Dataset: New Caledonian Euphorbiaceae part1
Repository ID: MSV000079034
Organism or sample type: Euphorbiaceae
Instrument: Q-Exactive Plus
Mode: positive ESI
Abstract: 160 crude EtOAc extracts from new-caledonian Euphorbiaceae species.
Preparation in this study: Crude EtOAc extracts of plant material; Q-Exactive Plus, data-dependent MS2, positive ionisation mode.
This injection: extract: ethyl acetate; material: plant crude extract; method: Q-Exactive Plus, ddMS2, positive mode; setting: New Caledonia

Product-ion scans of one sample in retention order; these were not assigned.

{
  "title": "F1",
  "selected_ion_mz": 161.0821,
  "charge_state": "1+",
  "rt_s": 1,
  "m_z": [161.0820,120.0557,93.0452,68.0501,64.0175,121.0637,64.0137,119.0608,96.0449,69.0454,95.0608,54.0346,134.0713,79.0297,67.0297],
  "abundance": [100,73,59,36,33,30,28,21,16,16,10,9,8,8,6]
}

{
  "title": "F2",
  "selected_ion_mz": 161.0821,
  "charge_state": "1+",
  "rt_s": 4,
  "m_z": [161.0822,120.0558,93.0451,68.0500,121.0638,64.0117,134.0713,95.0608,96.0447,119.0605,79.0296,54.0345,107.0606,64.0153,111.0556,92.0499,108.0561,94.0531,67.0298,128.1434,136.0508,105.0444],
  "abundance": [100,83,63,37,30,29,21,20,17,16,14,13,13,13,7,7,6,4,4,3,3,3]
}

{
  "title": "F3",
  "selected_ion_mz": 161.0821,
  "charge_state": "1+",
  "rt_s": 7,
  "m_z": [161.0823,120.0559,93.0451,68.0501,121.0636,96.0446,134.0714,79.0294,95.0606,119.0607,69.0453,66.0343,54.0345,92.0500,139.9304,67.0299,121.8979,51.0679],
  "abundance": [100,69,60,29,23,21,21,19,17,8,7,6,5,5,3,3,3,3]
}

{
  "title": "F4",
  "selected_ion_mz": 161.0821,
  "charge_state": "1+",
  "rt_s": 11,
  "m_z": [161.0821,120.0557,93.0452,68.0501,121.0637,95.0608,134.0713,96.0447,119.0605,79.0294,69.0452,111.0555,92.0497,54.0345],
  "abundance": [100,93,56,41,40,28,27,23,12,9,8,8,7,7]
}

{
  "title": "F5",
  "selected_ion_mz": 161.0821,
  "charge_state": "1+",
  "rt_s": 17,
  "m_z": [161.0821,120.0558,93.0451,68.0501,121.0639,95.0608,96.0446,79.0294,134.0711,54.0344,119.0604,92.0497,111.0556,69.0451,107.0607,67.0295,108.0563],
  "abundance": [100,81,66,43,27,22,20,17,17,15,12,12,7,5,4,4,3]
}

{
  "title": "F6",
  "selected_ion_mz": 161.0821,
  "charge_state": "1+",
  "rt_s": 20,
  "m_z": [161.0822,120.0557,93.0450,68.0501,121.0636,96.0451,95.0609,134.0715,119.0607,79.0296,111.0556,54.0346,92.0504,67.0300,69.0453,136.0509,108.0562,107.8662,94.0403],
  "abundance": [100,78,64,44,37,27,24,20,17,9,9,7,6,6,5,5,5,4,4]
}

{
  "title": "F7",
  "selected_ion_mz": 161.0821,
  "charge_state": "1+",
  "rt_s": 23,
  "m_z": [161.0822,120.0558,93.0452,68.0501,121.0639,95.0607,96.0446,134.0714,119.0605,54.0345,79.0296,111.0556,69.0452,92.0497,107.0606,94.0402,136.0505,67.0296,105.0450,108.0561,81.0447],
  "abundance": [100,76,68,35,28,23,20,19,17,15,13,10,6,5,5,4,3,3,3,3,2]
}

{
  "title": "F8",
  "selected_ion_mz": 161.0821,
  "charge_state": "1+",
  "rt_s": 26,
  "m_z": [161.0822,120.0559,93.0451,68.0500,121.0639,119.0605,134.0714,96.0447,95.0609,54.0344,92.0498,111.0554,79.0296,69.0452,67.0297,105.0450,100.1368,74.9751],
  "abundance": [100,91,65,38,31,21,21,19,18,16,7,7,6,5,5,4,4,4]
}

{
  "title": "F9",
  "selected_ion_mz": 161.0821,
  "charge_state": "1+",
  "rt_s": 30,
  "m_z": [161.0822,120.0557,93.0450,68.0501,96.0446,121.0634,134.0711,79.0295,119.0606,95.0607,69.0452,111.0555,92.0497,54.0345,107.0601,55.0187],
  "abundance": [100,83,61,40,27,26,22,19,19,16,9,8,7,5,5,4]
}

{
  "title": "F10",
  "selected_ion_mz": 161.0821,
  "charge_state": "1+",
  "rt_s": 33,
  "m_z": [161.0821,120.0557,93.0451,68.0501,121.0638,96.0449,119.0606,95.0607,134.0712,54.0346,79.0295,92.0500,111.0558,67.0299,94.0408,87.9500,77.8996],
  "abundance": [100,82,62,36,32,30,24,22,16,13,6,6,5,5,4,4,4]
}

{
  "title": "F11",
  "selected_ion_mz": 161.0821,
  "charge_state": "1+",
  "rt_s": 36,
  "m_z": [161.0821,120.0558,93.0452,68.0501,121.0639,96.0448,95.0606,119.0605,134.0715,79.0294,54.0344,92.0498,69.0452,79.0419,136.0506,108.0558,67.0296,111.0553,66.0344,107.0604],
  "abundance": [100,72,44,36,27,24,17,16,16,11,10,5,5,4,4,3,3,3,3,2]
}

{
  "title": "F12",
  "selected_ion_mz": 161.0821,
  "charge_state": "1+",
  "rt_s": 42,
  "m_z": [161.0823,120.0559,93.0451,68.0501,95.0607,121.0635,96.0447,134.0712,119.0607,79.0295,54.0345,111.0555,69.0452,107.0607,66.0067],
  "abundance": [100,88,54,25,24,23,23,21,16,9,8,6,6,6,4]
}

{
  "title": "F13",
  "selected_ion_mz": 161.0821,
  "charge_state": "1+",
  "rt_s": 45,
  "m_z": [161.0823,120.0557,93.0452,68.0500,121.0641,119.0607,64.0115,134.0712,96.0446,95.0606,54.0344,64.0087,79.0294,64.0144,111.0555,92.0497,66.0343,64.0049,108.0555,64.0185],
  "abundance": [100,76,62,37,26,22,20,20,19,19,14,13,13,9,8,6,5,4,4,3]
}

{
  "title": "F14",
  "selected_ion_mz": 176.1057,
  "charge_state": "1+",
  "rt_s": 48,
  "m_z": [135.0785,176.1049,134.0706,82.0526,94.0525,95.0604,108.0678,161.0817,136.0727,148.0864,96.0682,136.0824,120.0553],
  "abundance": [100,67,50,48,31,27,11,4,4,3,3,3,3]
}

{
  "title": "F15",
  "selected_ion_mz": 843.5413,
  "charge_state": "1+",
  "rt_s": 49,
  "m_z": [503.2419,565.2421,521.2524,504.2451,491.2040,566.2451,522.2560,537.2478,492.2104,477.2636,493.2628,501.2265,69.0702],
  "abundance": [100,35,29,21,8,8,7,6,6,5,3,2,2]
}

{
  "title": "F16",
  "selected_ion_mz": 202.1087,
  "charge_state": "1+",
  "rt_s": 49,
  "m_z": [161.0820,120.0557,202.1085,179.0925,162.0872,93.0451,79.0297,121.0639,134.0710,119.0606,95.0606,68.0501,175.0979],
  "abundance": [100,15,11,6,6,5,4,4,3,3,3,2,2]
}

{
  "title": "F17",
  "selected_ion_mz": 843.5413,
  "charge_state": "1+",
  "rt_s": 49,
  "m_z": [503.2439,504.2472,565.2441,521.2545,566.2471,522.2570,492.2109,491.2064,505.2455,477.2661,537.2504,69.0705,538.2513,567.2468,493.2615,420.2304,475.2505,83.0860],
  "abundance": [100,55,31,29,18,18,8,7,6,6,5,4,2,2,2,2,2,2]
}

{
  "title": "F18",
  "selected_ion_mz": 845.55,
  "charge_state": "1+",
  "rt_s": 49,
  "m_z": [504.2471,503.2438,566.2473,522.2577,505.2505,565.2439,521.2542,567.2502,523.2605,492.2095,478.2698,538.2523,493.2073,491.2063,477.2646,69.0704,494.2691,537.2508,506.2486,476.2532,421.2352],
  "abundance": [100,55,33,29,29,16,16,11,9,8,5,5,5,4,4,3,3,3,2,2,2]
}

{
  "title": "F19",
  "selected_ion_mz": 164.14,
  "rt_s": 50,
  "m_z": [113.9638,164.1432,131.9742,72.9376,90.9480,54.0345,133.9534,99.9483,122.0713,81.0452,115.9430],
  "abundance": [100,52,28,28,10,3,2,2,2,2,2]
}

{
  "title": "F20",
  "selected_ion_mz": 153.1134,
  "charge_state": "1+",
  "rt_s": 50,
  "m_z": [148.9767,130.9663,71.9298,72.9376,90.9480,111.9684,112.9559,123.0082,112.9668,70.9423,89.9400,113.9636,109.0109,129.9787,107.9502,79.0216],
  "abundance": [100,66,54,27,9,7,6,5,4,4,3,3,3,2,2,2]
}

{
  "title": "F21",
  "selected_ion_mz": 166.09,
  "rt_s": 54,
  "m_z": [120.0809,114.9863,79.0217,123.9915,142.9668,150.9509,62.0191,157.0108,134.9196,61.0113,78.0139,115.9840,144.9876,121.0843,124.9897,105.9809,132.9243,115.9642,143.9669,131.0491,152.9305,103.0544],
  "abundance": [100,63,60,43,37,32,31,16,9,8,7,7,6,6,6,5,4,4,4,3,3,3]
}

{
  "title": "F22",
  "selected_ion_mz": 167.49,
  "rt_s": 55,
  "m_z": [134.9197,79.0217,152.9301,157.0107,78.0139,61.0113,90.9480,62.9905,116.9092,150.9509,71.9299,134.9559,72.9376,114.9862,143.9670,123.9914,89.9402,62.0191,121.0844,139.0000,115.9839,152.9661],
  "abundance": [100,58,35,32,31,25,19,17,17,17,11,11,9,9,8,7,7,6,6,5,5,5]
}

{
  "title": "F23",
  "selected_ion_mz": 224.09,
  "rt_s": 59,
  "m_z": [62.0191,224.0917,165.0066,84.0561,71.9299,61.0113,90.9481,55.9351,137.0117,118.9250,72.9377,150.9510,105.9173,151.9592,196.9564,179.9545,146.9958,183.0173,178.9456,134.9562,193.0733,136.9353],
  "abundance": [100,42,37,19,15,12,12,10,9,8,7,7,6,6,5,5,5,5,5,5,4,4]
}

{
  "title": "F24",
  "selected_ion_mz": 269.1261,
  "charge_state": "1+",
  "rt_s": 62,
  "m_z": [62.0192,146.9459,63.0269,79.0219,61.0113,163.9590,209.9638,162.9511,179.9544,181.9697,191.9545,208.9471,180.9621,224.8955,190.9350,162.8436,227.9749,67.9354,79.9962,99.0459],
  "abundance": [100,48,47,43,35,29,28,28,23,8,8,8,7,6,6,6,5,5,5,5]
}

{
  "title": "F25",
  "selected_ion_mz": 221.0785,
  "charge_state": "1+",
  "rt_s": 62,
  "m_z": [62.0191,221.0778,61.0113,193.9628,194.9593,150.9510,134.9561,160.9520,168.9613,159.0063,88.9527,79.0215,192.9620,152.9664,206.0574,136.9524,152.9509,69.9344,96.8657,177.9583,180.1609,57.9791],
  "abundance": [100,98,55,54,27,24,20,10,8,8,8,7,7,7,7,7,6,6,5,5,5,4]
}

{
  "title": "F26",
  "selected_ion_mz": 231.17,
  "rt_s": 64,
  "m_z": [114.0915,131.1178,213.1595,86.0969,85.9800,214.1443,64.9025,115.0948,55.0548,170.9556,101.0599,61.0111,96.0813],
  "abundance": [100,19,12,9,9,7,6,5,4,4,4,4,2]
}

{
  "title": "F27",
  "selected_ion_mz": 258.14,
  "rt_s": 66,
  "m_z": [226.1184,84.0560,224.1392,85.0639,227.1216,134.9561,150.9510,152.9508,136.9517,225.1423,178.9459,152.9666,151.9523,197.9743,135.9565,154.9664,179.9483,114.0916],
  "abundance": [100,57,27,15,8,6,6,4,3,3,3,3,3,3,2,2,2,2]
}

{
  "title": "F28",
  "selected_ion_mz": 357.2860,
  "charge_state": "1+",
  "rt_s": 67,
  "m_z": [227.1753,114.0915,244.2018,357.2859,340.2587,131.1179,209.1648,96.0812,339.2754,322.2492,226.1908,228.1786,341.2619,245.2050,113.1074,115.0946],
  "abundance": [100,90,55,48,32,29,25,14,12,12,7,7,6,5,4,3]
}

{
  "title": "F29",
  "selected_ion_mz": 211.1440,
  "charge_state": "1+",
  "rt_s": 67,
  "m_z": [152.1068,194.1174,176.1068,110.0601,98.0603,153.1101,166.1232,137.0595,195.1203],
  "abundance": [100,43,30,18,15,8,7,4,2]
}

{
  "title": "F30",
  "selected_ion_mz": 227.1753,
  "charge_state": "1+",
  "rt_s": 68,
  "m_z": [227.1753,96.0811,114.0915,209.1647,113.1075,167.0032,69.0704,139.0089,165.0068,115.0756,115.0949,61.0112,79.0546,97.0650,210.1682,150.9510,185.0147,97.0843,203.9380,157.0198],
  "abundance": [100,26,19,13,6,5,4,2,2,2,1,1,1,1,1,1,1,1,1,1]
}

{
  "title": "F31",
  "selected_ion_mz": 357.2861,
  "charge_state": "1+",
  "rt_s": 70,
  "m_z": [227.1752,114.0915,244.2017,357.2853,340.2589,131.1179,209.1646,96.0811,339.2748,322.2492,228.1787,226.1913,245.2054,341.2620,113.1075,115.0948],
  "abundance": [100,96,51,44,34,30,24,14,13,12,9,7,4,4,4,3]
}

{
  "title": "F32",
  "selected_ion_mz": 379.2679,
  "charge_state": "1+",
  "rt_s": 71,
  "m_z": [379.2675,64.0379,62.0190,306.3074,60.9979,149.1885],
  "abundance": [100,15,1,1,1,1]
}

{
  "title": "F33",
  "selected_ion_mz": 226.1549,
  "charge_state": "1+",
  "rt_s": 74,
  "m_z": [226.1548,142.0975,194.1287,168.1131,170.0924,209.1519,167.0036,166.0075,64.0149,114.0914,182.1290,165.0067,124.0869,85.0652,143.1007,208.1443,96.0811,139.0088,61.0112],
  "abundance": [100,13,3,3,2,2,2,2,1,1,1,1,1,1,1,1,1,1,1]
}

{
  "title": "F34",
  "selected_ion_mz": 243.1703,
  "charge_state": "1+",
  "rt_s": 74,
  "m_z": [114.0915,85.0652,113.0599,131.1178,115.0948,208.1331],
  "abundance": [100,36,27,15,5,3]
}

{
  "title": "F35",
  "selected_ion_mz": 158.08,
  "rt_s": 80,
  "m_z": [84.0448,128.9507,55.9351,125.0025,106.9922,135.9452,146.9612,116.0054,153.9557,158.0811,97.0079,107.0001,90.9481,107.9506,114.9716,72.9376,88.9688,125.9609,78.9975,73.9454,85.0481,89.9403],
  "abundance": [100,48,40,38,26,24,19,15,12,12,12,9,9,7,6,6,6,6,6,4,3,3]
}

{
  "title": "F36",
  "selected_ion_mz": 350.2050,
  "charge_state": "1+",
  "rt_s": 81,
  "m_z": [350.2054,332.1939,333.1976,332.2324,203.8244],
  "abundance": [100,85,12,3,2]
}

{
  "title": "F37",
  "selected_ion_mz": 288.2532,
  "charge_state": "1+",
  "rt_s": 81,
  "m_z": [102.0916,288.2528,202.1800,62.0606,69.0704,85.0653,184.1695,128.1070,123.1170,103.0949,84.0812,146.1173],
  "abundance": [100,36,22,13,8,6,5,4,4,3,2,2]
}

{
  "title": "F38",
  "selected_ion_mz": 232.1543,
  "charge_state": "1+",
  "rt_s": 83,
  "m_z": [114.0915,214.1436,132.1019,115.0947,55.0549,101.0599,96.0812,69.0705,115.0758,215.1461,83.0496],
  "abundance": [100,28,19,6,5,5,4,4,4,3,2]
}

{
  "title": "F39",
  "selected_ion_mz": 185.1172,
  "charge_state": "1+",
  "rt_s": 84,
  "m_z": [113.0598,125.0962,139.1116,121.1012,107.0858,87.0444,97.0651,167.1065,93.0702,125.0597,149.0960,69.0705,115.0390,71.0497,95.0859,79.0546,131.0855,55.0549,67.0547,134.9195,185.1169,81.0704],
  "abundance": [100,70,55,41,39,38,32,32,28,22,18,16,14,14,12,12,11,11,8,7,7,7]
}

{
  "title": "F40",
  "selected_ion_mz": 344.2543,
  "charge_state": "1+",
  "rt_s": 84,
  "m_z": [114.0914,227.1751,131.1178,326.2432,228.1591,244.2016,327.2256,96.0811,214.1436,89.0601,115.0947,228.1792,195.1491,226.1910],
  "abundance": [100,33,18,15,13,13,12,6,4,4,4,3,2,2]
}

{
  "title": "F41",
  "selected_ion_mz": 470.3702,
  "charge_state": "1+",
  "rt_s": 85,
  "m_z": [114.0914,227.1751,470.3697,357.2856,244.2016,209.1647,340.2586,322.2484,453.3433,226.1910,96.0810,452.3593,131.1178,339.2753,228.1593,113.1075,358.2892,228.1790,435.3322,341.2605,454.3455,323.2540],
  "abundance": [100,84,56,56,52,48,46,36,28,22,22,21,20,14,13,8,8,7,6,5,5,5]
}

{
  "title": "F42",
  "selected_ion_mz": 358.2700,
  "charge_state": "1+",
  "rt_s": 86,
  "m_z": [114.0915,228.1592,245.1857,227.1752,358.2698,341.2422,340.2593,209.1647,132.1019,96.0811,229.1627,322.2495,115.0950,342.2454,113.1076,69.0703,246.1891,226.1911,115.0758,131.1179],
  "abundance": [100,88,43,37,28,22,18,16,15,13,7,6,4,4,4,3,3,3,3,3]
}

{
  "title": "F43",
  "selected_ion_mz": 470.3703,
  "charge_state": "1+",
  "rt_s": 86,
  "m_z": [114.0915,227.1751,209.1647,244.2016,357.2857,470.3700,340.2582,322.2483,96.0811,453.3459,131.1178,226.1911,228.1788,358.2890,452.3591,341.2639,228.1589,323.2529,339.2751,454.3463,115.0948,210.1681],
  "abundance": [100,82,41,40,39,35,35,30,24,20,20,17,16,14,13,11,11,11,10,9,9,9]
}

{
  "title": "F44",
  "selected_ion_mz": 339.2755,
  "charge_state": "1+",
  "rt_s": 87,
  "m_z": [339.2754,114.0915,96.0811,227.1752,209.1647,113.1075,226.1914,322.2482,69.0705,131.1181,228.1592,228.1788,177.0546,97.0650,115.0946],
  "abundance": [100,32,16,15,14,6,4,4,2,2,1,1,1,1,1]
}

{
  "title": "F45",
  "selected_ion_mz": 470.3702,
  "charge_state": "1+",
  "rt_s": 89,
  "m_z": [114.0914,227.1749,244.2021,357.2857,209.1646,322.2481,340.2577,470.3685,453.3432,96.0811,226.1910,358.2870,131.1177,452.3591,341.2612,228.1587,228.1790,113.1073,245.2053,454.3479,339.2773,210.1676],
  "abundance": [100,80,42,37,37,32,28,28,23,19,17,17,17,14,13,13,13,9,6,5,5,4]
}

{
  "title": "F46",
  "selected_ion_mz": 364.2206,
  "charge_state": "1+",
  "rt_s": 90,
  "m_z": [346.2097,364.2202,347.2124,64.9134],
  "abundance": [100,100,12,5]
}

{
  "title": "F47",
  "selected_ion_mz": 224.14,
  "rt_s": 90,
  "m_z": [84.0560,62.0191,224.1396,165.0064,71.9298,137.0116,90.9481,61.0113,155.9744,151.9584,177.9563,55.9350,118.9247,146.9959,183.0169,150.9508,72.9377,134.9558,136.9355,178.9452,105.9173,155.0224],
  "abundance": [100,78,37,34,14,10,9,7,7,6,6,6,5,5,5,5,4,4,4,4,4,4]
}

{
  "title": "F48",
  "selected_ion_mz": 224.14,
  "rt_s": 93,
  "m_z": [62.0191,84.0560,165.0065,224.1399,71.9298,64.0610,90.9479,137.0119,55.9351,155.9745,61.0113,72.9375,177.9564,150.9508,118.9250,183.0173,136.9354,134.9561,151.9586,105.9174,155.0222,196.9563],
  "abundance": [100,52,41,20,16,12,11,11,10,9,8,8,7,6,6,6,6,6,6,5,5,4]
}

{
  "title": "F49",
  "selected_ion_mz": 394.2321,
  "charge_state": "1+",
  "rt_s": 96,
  "m_z": [394.2314,266.1835,64.9770,267.1870,105.0464,297.1908,145.1045],
  "abundance": [100,27,5,3,1,1,1]
}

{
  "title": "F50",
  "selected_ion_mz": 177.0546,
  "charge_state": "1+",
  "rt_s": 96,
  "m_z": [149.0596,177.0544,121.0648,145.0283,93.0702,117.0336,105.0701,91.0545,128.9507,150.0633,103.0544,132.9606,107.0493,146.9614,135.9455,148.9563,79.0545,153.9581,131.0487,71.0132,95.0495,146.0316],
  "abundance": [100,52,51,49,39,18,16,11,10,7,7,7,6,5,5,5,4,4,4,4,4,3]
}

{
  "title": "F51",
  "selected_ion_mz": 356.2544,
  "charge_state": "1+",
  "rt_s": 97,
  "m_z": [114.0915,208.1331,227.1752,85.0652,131.1179,113.0599,96.0811,244.2016,190.1225,115.0948,113.1076,207.1490,226.1911,64.0842],
  "abundance": [100,19,13,12,12,9,7,5,4,4,3,3,2,2]
}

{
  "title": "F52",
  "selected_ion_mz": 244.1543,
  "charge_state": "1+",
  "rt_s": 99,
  "m_z": [114.0915,85.0652,113.0599,132.1019,115.0949,86.0685],
  "abundance": [100,73,48,17,4,3]
}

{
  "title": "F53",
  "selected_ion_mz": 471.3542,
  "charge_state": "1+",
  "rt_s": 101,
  "m_z": [114.0915,228.1592,358.2695,227.1751,471.3539,245.1857,209.1646,341.2422,453.3432,322.2485,340.2590,96.0811,454.3322,132.1018,226.1912,359.2730,113.1076,229.1628,342.2444,435.3313,210.1486,246.1894],
  "abundance": [100,79,58,53,52,47,42,40,37,30,28,21,14,12,10,8,8,8,5,4,4,4]
}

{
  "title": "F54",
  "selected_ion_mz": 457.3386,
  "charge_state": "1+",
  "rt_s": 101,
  "m_z": [114.0915,227.1753,244.2018,228.1593,439.3279,131.1179,340.2593,96.0811,357.2858,327.2276,440.3128,209.1650,226.1908,341.2386,339.2745,228.1792,309.2165,322.2486,195.1489,113.1075,308.2336,115.0948],
  "abundance": [100,43,19,17,16,14,13,11,10,8,8,7,5,4,4,4,3,3,2,2,2,2]
}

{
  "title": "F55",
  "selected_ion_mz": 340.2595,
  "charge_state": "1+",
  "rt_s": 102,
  "m_z": [209.1647,114.0914,96.0811,340.2591,227.1751,113.1075,322.2485,69.0704,226.1909,228.1587,210.1680,115.0755,97.0648,323.2533,79.0547,228.1791,115.0946,97.0844],
  "abundance": [100,87,80,66,51,38,32,15,11,10,8,5,4,4,3,3,3,3]
}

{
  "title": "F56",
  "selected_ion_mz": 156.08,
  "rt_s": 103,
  "m_z": [156.0806,113.9638,72.9376,115.9641,131.9741,90.9480,126.9554,110.0715,61.0113,133.9743,74.9380,53.9398,63.9739,133.9502,144.9658,114.9674,151.9600,92.9483,116.0053,132.9590,73.9380,63.9776],
  "abundance": [100,56,35,31,20,14,11,10,9,8,8,7,7,7,5,4,3,3,2,2,1,1]
}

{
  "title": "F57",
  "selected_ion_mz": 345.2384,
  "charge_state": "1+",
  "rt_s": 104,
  "m_z": [114.0914,228.1591,327.2272,132.1018,245.1855,227.1752,137.0596,96.0811,229.1621,115.0948,115.0755,214.1437,328.2306,69.0704,55.0548,101.0599,195.1492],
  "abundance": [100,59,22,17,17,9,7,6,6,4,4,3,3,3,3,2,2]
}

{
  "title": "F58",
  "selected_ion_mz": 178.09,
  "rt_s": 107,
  "m_z": [134.9560,150.9508,152.9664,168.9614,61.0113,79.0216,155.9745,90.9481,133.9591,69.0339,72.9376,160.0753,89.9402,107.9505,120.9404],
  "abundance": [100,88,35,18,17,17,10,7,7,6,6,5,4,4,2]
}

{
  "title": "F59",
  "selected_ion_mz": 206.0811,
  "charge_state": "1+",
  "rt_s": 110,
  "m_z": [174.0549,146.0600,206.0811,154.0497,175.0584,118.0655,147.0681,178.0863,164.0706],
  "abundance": [100,47,36,8,7,6,6,5,4]
}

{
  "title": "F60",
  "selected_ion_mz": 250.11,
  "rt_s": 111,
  "m_z": [218.0809,250.1071,174.0548,206.0811,232.0967,114.0915,198.0757,172.0757,146.0601,236.0910,180.0658,190.0860,147.0435,219.0849,162.0914,200.0705,165.0542,226.9544,203.9384,172.0613,154.0498,144.0808],
  "abundance": [100,49,48,48,39,39,23,18,16,16,14,14,12,10,10,9,6,6,6,4,4,4]
}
